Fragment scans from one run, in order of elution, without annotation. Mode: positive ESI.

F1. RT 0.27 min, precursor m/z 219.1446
80.910	48
99.976	45
130.992	38
134.045	37
150.013	42
161.030	39
163.013	42
177.003	100
190.052	91
200.024	48
201.066	45
201.128	40
203.881	37
217.062	41

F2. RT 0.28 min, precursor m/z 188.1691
110.042	72
111.023	98
113.109	100
114.893	98
116.069	74
127.037	82
129.029	70
131.009	77
137.026	80
144.993	80
145.994	97
147.022	79
162.009	66
162.998	66

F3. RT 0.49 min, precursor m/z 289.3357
143.120	40
146.995	33
149.175	31
156.978	34
176.927	33
195.975	41
201.115	34
228.119	69
229.122	37
246.102	38
272.162	100
273.162	35
273.220	62
275.103	32

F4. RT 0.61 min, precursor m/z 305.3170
131.859	75
132.124	78
144.098	83
175.072	68
201.120	73
209.056	75
211.109	70
236.875	60
262.914	62
267.187	60
279.087	67
288.156	100
288.259	70
303.190	68

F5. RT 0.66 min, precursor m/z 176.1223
98.001	48
115.036	33
115.085	38
128.109	42
129.061	44
136.017	51
141.085	50
145.055	58
157.999	47
158.119	39
159.074	49
159.961	43
160.105	41
176.123	100

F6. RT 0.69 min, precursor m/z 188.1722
80.913	56
104.064	48
115.053	57
118.066	93
127.066	52
129.063	53
142.061	62
143.070	78
145.957	64
146.055	100
146.080	50
163.947	57
164.980	58
186.187	55

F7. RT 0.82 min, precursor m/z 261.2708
128.965	100
130.052	58
161.067	63
167.015	83
168.975	60
192.966	87
194.085	55
223.098	68
241.187	50
243.132	42
243.846	75
244.116	57
244.928	30

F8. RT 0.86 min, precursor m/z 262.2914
105.133	49
132.100	100
157.084	53
163.144	43
189.118	52
204.061	54
216.009	40
218.058	45
219.940	45
220.002	48
223.049	40
242.972	44
243.134	60
245.094	48

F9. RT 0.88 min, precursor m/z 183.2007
123.044	64
129.123	47
136.016	51
141.960	100
143.038	51
154.061	57
158.123	45
159.961	70
162.015	51
164.075	49
165.058	79
167.109	43
175.990	61
181.081	48

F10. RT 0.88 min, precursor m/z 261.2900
130.054	87
132.103	64
143.069	92
156.105	68
169.090	58
171.214	92
198.113	87
204.092	66
216.015	75
217.046	83
244.118	83
245.102	100
259.016	77
259.163	87

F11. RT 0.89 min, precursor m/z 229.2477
95.100	53
118.087	53
128.948	52
143.946	48
144.958	49
158.960	64
169.078	45
183.113	100
184.118	56
193.931	54
196.057	47
210.073	48
211.104	46
227.161	46

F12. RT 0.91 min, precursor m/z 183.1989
122.059	73
123.044	49
123.073	50
124.075	70
125.056	67
137.060	46
138.087	56
141.958	93
144.003	60
149.847	65
156.140	59
167.101	60
175.017	63
181.072	100

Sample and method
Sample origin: Homo sapiens
Instrument: maXis
This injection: method: electrospray ionization (positive), C18 reverse phase, maXis Impact; material: skin swab; extract: ethanol-water (1:1); clinical group: healthy
Study: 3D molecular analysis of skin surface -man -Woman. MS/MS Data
